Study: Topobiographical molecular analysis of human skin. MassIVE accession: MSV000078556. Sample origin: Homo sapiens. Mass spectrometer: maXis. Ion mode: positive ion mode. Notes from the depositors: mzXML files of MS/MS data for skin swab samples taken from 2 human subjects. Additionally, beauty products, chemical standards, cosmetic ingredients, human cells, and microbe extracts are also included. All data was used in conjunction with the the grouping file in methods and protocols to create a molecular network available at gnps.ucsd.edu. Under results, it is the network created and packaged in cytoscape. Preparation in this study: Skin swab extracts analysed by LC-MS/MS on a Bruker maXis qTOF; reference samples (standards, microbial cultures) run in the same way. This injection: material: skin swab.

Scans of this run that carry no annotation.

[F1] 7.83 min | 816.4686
MZ	Abund
105.0321	27
111.0430	24
177.0897	69
201.1107	19
255.1568	14
377.1931	29
378.1963	16
401.2102	16
471.2707	24
577.3003	100
578.3030	46
579.2997	17
599.2804	30
605.3414	16
617.2920	43
659.2828	15
799.4373	47
800.4469	26

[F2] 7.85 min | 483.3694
MZ	Abund
125.0955	2
135.0814	2
139.1155	3
149.0561	2
171.1018	4
173.1300	3
189.1111	8
197.2254	2
225.1112	3
227.1241	9
239.2342	5
293.2247	2
301.1590	2
308.2978	3
341.2022	2
480.3850	3
481.3613	3
483.3661	100

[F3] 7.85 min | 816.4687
MZ	Abund
105.0332	30
111.0431	11
137.0362	10
177.0900	54
178.0927	10
201.1102	13
377.1940	14
378.2017	9
477.2970	9
577.2997	100
578.3044	30
599.2815	17
605.3443	9
617.2916	16
799.4395	27
800.4407	15
801.4454	10
816.4620	8

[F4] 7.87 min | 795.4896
MZ	Abund
105.0337	3
111.0420	4
177.0884	8
201.1115	3
273.1723	2
377.1943	5
455.2153	4
456.2246	3
495.2966	3
523.2845	3
577.3016	23
578.3061	5
605.3429	3
669.3416	8
670.3444	3
756.5002	2
793.5643	44
795.4864	100

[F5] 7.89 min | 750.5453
MZ	Abund
123.0440	4
125.0968	4
149.0643	5
163.0739	6
227.1220	6
233.1790	4
234.1720	4
337.1005	5
349.2811	4
365.1381	5
385.2299	8
386.2368	9
475.2536	5
651.2342	4
746.5829	17
747.5995	7
748.5074	6
750.5396	100

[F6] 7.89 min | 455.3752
MZ	Abund
101.0973	10
125.0924	13
155.0895	9
163.0730	9
174.1496	9
175.0202	10
185.1317	11
233.1822	10
239.2415	11
289.2348	13
313.2783	10
323.2660	13
361.3286	16
362.3311	10
386.2350	10
413.1880	10
439.2022	12
455.3693	100

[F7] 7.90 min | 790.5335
MZ	Abund
101.0587	33
111.0428	48
129.0552	36
201.1095	18
215.1266	37
301.1999	20
327.2484	20
341.2650	43
343.1727	17
429.2462	30
449.3213	17
541.3776	16
555.4018	18
629.3470	18
755.4880	21
773.5052	89
774.5102	27
790.5261	100

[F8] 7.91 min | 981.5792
MZ	Abund
215.1300	4
235.1009	3
283.2710	3
463.3698	4
495.3002	4
509.2655	4
534.7510	3
602.3158	4
641.3020	3
655.3356	4
749.4355	3
855.4346	5
858.4558	4
909.5093	3
910.5139	5
977.6443	5
978.6143	4
981.5753	100

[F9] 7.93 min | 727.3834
MZ	Abund
99.0389	2
150.0943	2
183.1137	2
311.2932	3
337.1045	10
365.1356	100
366.1364	28
367.1430	5
368.1405	3
372.1798	3
537.3977	2
563.3568	2
661.4940	4
670.4556	3
691.5399	3
695.4666	3
723.4988	4
724.4417	3

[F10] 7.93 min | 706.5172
MZ	Abund
105.0325	9
177.0914	9
234.1659	5
277.2131	9
326.0852	5
349.2670	7
350.2802	5
365.1338	100
366.1354	22
377.1940	7
378.2003	6
385.2126	6
393.2230	5
439.2732	5
477.3129	5
672.4235	5
703.4694	7
706.5178	38

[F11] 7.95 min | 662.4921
MZ	Abund
167.1115	6
301.1313	11
305.1605	7
325.2001	9
365.1271	13
385.2198	7
467.3497	7
468.8251	7
505.3561	10
530.8043	7
625.4382	9
649.6469	7
658.3555	8
658.5289	7
659.3569	10
659.5312	21
659.7395	7
662.4880	100

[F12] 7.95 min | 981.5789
MZ	Abund
101.0573	3
147.0771	3
337.1014	5
474.3037	3
497.2990	3
549.3394	4
637.2988	3
655.3356	3
695.3856	5
709.3765	3
722.1799	3
749.4426	4
855.4294	6
869.4565	4
909.5353	4
977.6392	3
979.6243	4
981.5776	100

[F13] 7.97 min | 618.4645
MZ	Abund
143.0758	3
163.1466	3
177.0894	3
269.2577	3
278.1347	3
289.9893	3
318.1603	3
325.2672	3
378.2066	4
401.2071	3
527.3381	3
552.7800	3
583.4272	3
598.4794	5
614.5126	5
615.5040	4
616.5238	4
618.4609	100

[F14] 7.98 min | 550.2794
MZ	Abund
105.0317	15
106.0354	3
111.0436	7
129.0548	4
133.0840	5
177.0898	100
178.0919	11
201.1109	22
228.1326	4
255.1603	5
273.1686	5
328.1873	6
328.6894	3
377.1942	19
378.1963	5
383.2033	3
401.2152	9
402.2213	4

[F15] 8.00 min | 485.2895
MZ	Abund
95.0748	1
105.0309	1
141.1146	1
142.1166	1
151.0799	1
159.0385	1
177.0899	2
178.0924	2
179.0992	1
198.0443	1
217.0138	1
225.0800	2
226.0834	1
343.2706	1
351.2231	1
405.3502	1
470.2984	1
485.2862	100

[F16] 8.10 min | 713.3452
MZ	Abund
105.0319	8
111.0452	7
123.0422	5
177.0894	20
245.1508	4
260.1700	4
275.1785	4
291.2332	4
296.1702	3
337.1034	9
338.0974	3
365.1332	6
377.1915	6
378.1968	8
417.1877	5
437.2201	4
539.3982	4
713.3425	100

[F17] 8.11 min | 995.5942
MZ	Abund
101.0571	4
111.0446	3
201.1143	3
437.3323	2
455.2262	4
485.2962	2
655.3246	5
669.3412	3
723.3834	5
777.3997	4
869.4530	4
870.4510	2
909.5092	3
910.5225	2
990.6321	3
991.6447	5
992.6387	5
995.5905	100

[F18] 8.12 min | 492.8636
MZ	Abund
173.1513	45
185.1356	15
214.1575	32
243.1750	21
269.7249	15
272.1967	25
289.2349	19
330.2379	16
424.0306	16
427.3039	19
477.3397	19
481.8720	91
482.3696	37
484.3460	95
484.8521	80
490.3893	23
490.8807	20
492.8613	100

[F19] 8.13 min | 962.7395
MZ	Abund
111.0410	3
125.0568	4
173.1518	13
175.1238	3
177.0921	4
189.1460	3
231.1943	6
232.1964	5
233.1145	3
289.2333	4
347.2745	6
405.3155	4
486.2808	4
601.3282	4
941.5754	4
945.7099	8
946.6907	4
962.7355	100

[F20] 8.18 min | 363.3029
MZ	Abund
104.9800	15
105.0330	27
106.0390	25
163.0744	59
164.0773	100
165.0811	12
166.0815	9
179.9396	13
243.0995	33
321.1147	10
338.3657	11

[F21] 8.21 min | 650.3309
MZ	Abund
105.0319	11
111.0424	10
177.0899	100
178.0938	15
201.1109	25
228.1327	8
273.1704	6
327.2534	8
328.1874	11
328.6889	6
337.1024	6
377.1942	28
378.1975	6
401.2149	19
402.2175	6
428.2416	6
577.2986	11
578.3067	7

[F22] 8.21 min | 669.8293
MZ	Abund
105.0331	9
177.0901	100
178.0932	18
201.1112	10
327.2513	11
377.1942	36
378.1970	12
497.7680	12
498.2767	9
500.2481	11
597.8255	10
600.2990	11
661.8169	9
666.4131	12
667.3530	28
667.4208	17
667.8580	41
669.8298	74

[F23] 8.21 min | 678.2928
MZ	Abund
105.0330	8
177.0889	42
183.1023	14
201.1116	10
328.1852	7
337.1024	50
339.1109	7
365.1350	90
366.1377	15
377.1939	8
378.1989	7
395.2698	9
397.0785	14
475.1405	7
579.1690	7
674.3813	7
676.5854	7
678.2881	100

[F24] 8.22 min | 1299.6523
MZ	Abund
105.0317	10
165.0899	9
177.0891	100
183.1033	10
201.1103	17
255.1560	18
256.1576	9
377.1949	89
378.1979	20
383.2061	7
577.3031	32
578.2979	15
777.4052	20
778.4101	15
779.4104	9
977.5050	18
978.5214	11
1299.6500	13

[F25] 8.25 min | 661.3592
MZ	Abund
105.0289	13
107.0948	11
157.1214	14
186.0824	10
225.2174	11
226.1433	10
239.0864	10
265.1078	12
377.1920	11
378.1989	10
439.3969	16
455.3318	10
497.3790	10
541.4067	14
583.5137	10
605.4703	11
659.4222	14
661.3549	100

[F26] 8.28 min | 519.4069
MZ	Abund
115.1119	12
173.1523	20
175.1351	13
177.0897	29
178.0916	12
231.1953	13
243.1703	15
269.7181	17
270.2230	13
298.7358	21
463.3599	16
510.8909	100
511.3933	61
511.8873	14
513.3749	31
513.8718	37
516.2599	12
519.4036	53

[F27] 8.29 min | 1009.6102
MZ	Abund
130.0616	3
235.1649	2
255.1614	3
383.1601	3
523.2897	3
543.2623	3
563.3484	4
577.3605	3
669.3450	3
709.4006	3
883.4796	5
911.6339	5
912.6322	4
923.5415	3
1005.6595	8
1006.6584	5
1007.6894	3
1009.6047	100

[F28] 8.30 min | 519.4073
MZ	Abund
115.1112	23
117.0897	17
173.1531	40
175.1293	18
177.0882	34
214.1536	17
231.1954	25
249.2040	14
269.7185	29
291.2193	15
327.7595	14
510.8918	100
511.3905	89
511.8944	35
513.3685	59
513.8735	40
514.3602	20
519.4058	75

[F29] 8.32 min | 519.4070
MZ	Abund
115.1097	21
173.1522	21
177.0882	10
231.1926	16
233.1716	11
243.1756	13
269.7138	14
272.2010	10
298.7386	13
327.7589	9
330.2371	10
510.8901	100
511.3936	76
511.8926	23
512.3898	9
513.3674	51
513.8704	41
519.4069	88

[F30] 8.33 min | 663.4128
MZ	Abund
101.0574	5
105.0328	31
111.0430	8
123.0431	7
129.0534	8
177.0899	100
178.0917	9
201.1106	8
227.1263	8
341.2670	69
342.2708	16
365.1311	5
369.2286	5
377.1938	48
378.2002	17
387.2357	7
483.3739	4
541.3708	8

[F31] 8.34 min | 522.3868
MZ	Abund
115.1097	35
173.1544	26
177.0906	14
214.1564	13
231.1973	18
233.1758	16
243.1708	16
310.2278	13
330.2369	13
510.8909	38
511.3902	41
511.8888	16
513.3685	48
513.8696	53
519.4062	38
519.9066	36
520.4101	20
522.3843	100

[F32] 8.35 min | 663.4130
MZ	Abund
105.0326	10
111.0438	6
123.0427	4
177.0898	100
178.0930	11
227.1255	3
309.2768	4
341.2665	66
342.2697	16
377.1938	48
378.1987	12
387.2331	4
388.2410	3
483.3658	3
505.2410	4
541.3725	12
542.3713	6
625.4691	5

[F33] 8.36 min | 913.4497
MZ	Abund
105.0320	5
111.0431	7
129.0535	5
177.0913	17
201.1100	6
255.1546	5
399.1774	4
477.2501	4
495.2635	5
527.2288	9
578.3086	5
579.3202	9
599.2822	14
600.2841	7
618.3050	5
685.3978	7
893.4782	5
913.4441	100

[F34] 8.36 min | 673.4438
MZ	Abund
101.0593	10
105.0391	6
111.0429	7
117.0906	6
121.0650	6
141.1159	6
161.0942	5
175.0127	10
189.0939	7
243.0563	6
295.1531	13
313.1604	12
314.1738	7
393.1241	9
511.3944	5
641.4739	6
664.0157	6
673.4384	100

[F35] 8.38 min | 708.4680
MZ	Abund
105.0330	4
117.9938	4
119.0857	4
150.1333	4
159.0813	3
178.0962	4
183.0976	3
233.1783	3
245.1344	4
257.1151	3
337.2695	3
352.2487	3
365.1349	100
366.1382	25
367.1435	7
377.2239	3
705.3756	4
708.4664	24

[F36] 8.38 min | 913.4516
MZ	Abund
105.0327	21
117.0992	9
177.0913	35
196.9938	9
205.0923	8
255.1579	8
377.2066	12
423.2056	8
477.2493	13
527.2307	18
577.2996	9
578.3078	9
579.2952	10
599.2795	33
600.2879	15
617.3017	10
685.3864	14
913.4437	100

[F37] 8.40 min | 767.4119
MZ	Abund
177.0896	88
201.1116	45
337.1043	27
377.1959	71
379.1071	29
401.2127	40
428.2332	25
500.2581	37
500.7527	50
528.2863	26
561.2159	22
600.3021	44
600.8015	36
601.3193	35
759.3875	28
763.4645	21
764.4634	31
767.4062	100

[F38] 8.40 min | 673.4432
MZ	Abund
117.0885	6
163.0736	10
175.0145	6
198.2403	5
200.1287	6
232.2108	6
273.1688	9
295.1508	9
305.1781	7
309.1992	6
313.1658	13
314.1645	7
353.1567	6
393.1190	10
460.2596	6
509.3824	6
670.5092	7
673.4423	100

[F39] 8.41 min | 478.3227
MZ	Abund
102.9650	9
105.0717	8
107.0496	9
119.0457	10
129.0547	8
133.0970	8
149.0197	8
149.0981	10
155.0474	8
167.0551	10
177.0894	8
223.1604	9
254.1304	8
365.1970	14
437.1287	8
462.3221	9
475.2354	9
478.3208	100

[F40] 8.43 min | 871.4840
MZ	Abund
177.0906	5
178.0909	4
377.2025	5
399.1721	3
423.2040	3
478.3306	3
495.2923	6
533.3897	4
545.2321	6
549.3383	4
550.3335	3
558.3790	5
560.3860	7
749.4430	5
867.5273	6
868.5161	5
869.5053	4
871.4805	100

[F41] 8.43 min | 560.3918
MZ	Abund
120.9906	5
123.1136	6
133.0259	6
137.0899	6
155.1019	6
199.1595	5
209.1035	6
221.2223	5
227.1939	10
254.1494	7
257.0971	10
318.1816	6
369.2266	7
412.3744	5
432.2828	6
521.4379	5
558.3712	17
560.3912	100

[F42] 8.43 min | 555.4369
MZ	Abund
107.0499	7
118.0650	7
145.0972	10
163.1111	8
190.1207	8
208.1306	8
236.1279	60
237.1303	15
243.1679	7
252.1201	12
254.1373	100
255.1420	10
272.1526	7
323.2967	7
366.2642	37
367.2638	13
369.2250	8
553.3766	12

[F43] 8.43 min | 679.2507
MZ	Abund
101.0566	6
105.0331	19
111.0426	15
177.0904	84
178.0921	9
337.1029	35
338.1071	8
341.2650	49
342.2709	13
365.1345	100
366.1374	20
377.1933	45
378.1987	8
505.2433	8
541.3712	24
542.3754	7
663.4077	13
664.4179	6

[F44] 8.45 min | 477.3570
MZ	Abund
97.0663	9
149.0221	9
161.1340	8
164.0799	9
181.0828	8
193.1452	8
195.0434	9
199.0276	8
199.1679	13
243.1121	10
295.2198	8
335.1296	8
413.2671	16
435.3619	8
457.3764	10
474.3549	21
475.3579	39
477.3540	100

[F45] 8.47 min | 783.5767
MZ	Abund
110.0593	6
145.9583	6
154.0983	6
213.1478	11
233.1207	6
330.1260	6
337.1045	7
393.2947	100
394.2953	31
395.2970	12
413.2664	43
414.2668	13
415.2698	9
458.2658	6
588.8522	6
654.8316	6
781.4575	7
781.5941	8

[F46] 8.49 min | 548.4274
MZ	Abund
115.1112	10
173.1524	24
175.1325	7
214.1552	11
231.1958	15
243.1717	6
269.7173	17
277.2107	7
298.7378	12
301.7115	8
539.9122	65
540.4120	59
540.9136	17
541.4154	9
542.3895	20
542.8910	15
543.3925	8
548.4260	100

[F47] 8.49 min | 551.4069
MZ	Abund
115.1111	21
173.1526	34
175.1329	11
231.1932	22
269.7131	11
272.1947	12
295.2228	14
327.7560	14
539.9078	45
540.4135	45
540.9146	28
542.3895	56
542.8890	27
543.3923	12
548.4258	44
548.9270	52
549.4277	32
551.4069	100

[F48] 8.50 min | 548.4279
MZ	Abund
115.1107	15
117.0909	7
173.1522	22
231.1955	10
233.1744	10
241.1958	5
269.7190	8
272.1920	7
295.2236	7
298.7383	7
539.9125	54
540.4127	43
540.9142	11
541.4214	7
542.3873	20
542.8909	18
543.3925	4
548.4248	100

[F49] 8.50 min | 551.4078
MZ	Abund
115.1105	16
117.0892	15
173.1521	40
231.1965	16
269.7150	9
272.1920	9
298.7373	10
539.9114	57
540.4143	51
540.9152	30
541.4188	11
542.3888	41
542.8945	31
543.3936	14
548.4254	58
548.9258	64
549.4285	44
551.4041	100

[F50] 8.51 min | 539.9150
MZ	Abund
115.1102	28
117.0913	22
173.1517	71
175.1344	15
209.1208	16
214.1517	33
243.1670	32
269.7189	20
270.2215	19
298.7398	21
301.2195	19
327.7623	18
347.2817	15
385.8047	16
405.3152	16
513.3569	18
537.1848	18
539.9125	100

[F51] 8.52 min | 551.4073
MZ	Abund
115.1115	30
117.0887	12
173.1524	50
214.1548	17
231.1993	14
233.1735	11
269.7173	22
298.7367	10
539.9111	44
540.4141	60
540.9150	26
542.3905	37
542.8930	35
543.3916	25
548.4219	69
548.9265	60
549.4240	27
551.4035	100

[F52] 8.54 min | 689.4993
MZ	Abund
107.9628	2
141.1107	3
177.0893	5
245.1475	2
253.9625	2
295.2249	2
313.1728	3
335.2220	4
355.2760	6
365.1310	5
377.1979	3
391.2450	3
393.1194	3
685.5732	3
686.5709	6
687.4587	8
687.5613	5
689.4976	100

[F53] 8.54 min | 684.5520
MZ	Abund
95.0875	12
155.1069	10
260.1548	10
277.2143	14
295.2266	20
337.2697	18
351.2541	15
352.2524	11
355.2838	18
356.2805	14
369.2636	15
523.3566	11
613.4995	10
631.4929	14
649.5048	14
667.5355	31
668.5331	35
684.5594	100

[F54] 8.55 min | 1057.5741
MZ	Abund
115.1139	9
173.1536	13
177.0898	24
197.1110	8
314.2417	9
400.7017	8
423.1987	11
481.2651	8
545.2341	10
546.2323	9
681.3920	9
735.4196	8
745.3441	11
945.4295	13
946.4375	8
1053.6207	10
1054.6296	13
1057.5656	100

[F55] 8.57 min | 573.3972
MZ	Abund
106.0686	8
119.0826	7
121.0607	10
121.0963	8
132.0770	8
143.0830	8
154.0909	8
155.0301	8
160.0809	7
184.1187	8
202.1208	22
221.1185	8
303.0874	9
460.2554	9
529.0106	9
537.4349	8
540.0144	9
573.3935	100

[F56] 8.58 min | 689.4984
MZ	Abund
101.0614	5
177.0907	5
185.1263	5
193.0265	5
267.1285	5
318.9305	7
355.2803	11
365.1339	6
371.2397	5
617.5066	6
634.4871	5
635.5248	10
670.9966	5
671.5469	7
672.5341	8
686.9003	5
687.4561	17
689.4940	100

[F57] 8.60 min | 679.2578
MZ	Abund
101.0574	6
131.0840	3
133.0649	3
177.0917	5
227.1820	3
283.2618	10
337.1030	37
338.1048	9
339.1082	6
341.2538	3
365.1340	100
366.1355	22
367.1444	6
429.3820	3
676.6038	8
677.3820	6
677.4556	7
677.6052	3

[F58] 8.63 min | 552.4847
MZ	Abund
133.0839	26
205.1378	9
265.1662	9
265.9567	10
283.1729	15
284.1786	11
297.1359	8
310.3014	8
313.3074	14
341.3435	12
357.3345	15
358.3384	9
463.4057	10
535.4542	100
535.5836	9
536.4629	40
537.4525	13
552.4910	55

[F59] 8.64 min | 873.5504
MZ	Abund
111.0409	6
201.1123	22
321.0670	7
351.1523	8
365.1343	10
401.2125	7
423.1977	20
495.2552	24
496.2511	11
513.2652	24
514.2683	19
515.2776	11
533.3800	17
593.2346	8
594.2316	7
656.4401	7
733.3923	17
873.5460	100

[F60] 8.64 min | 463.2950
MZ	Abund
105.0676	7
133.0872	11
151.0947	7
173.1248	7
176.0169	7
177.0286	7
195.1226	21
201.1115	7
292.1263	7
323.1418	7
348.8354	6
365.1250	6
425.3656	7
446.3674	6
447.3976	36
447.5004	9
448.4086	15
463.2932	100
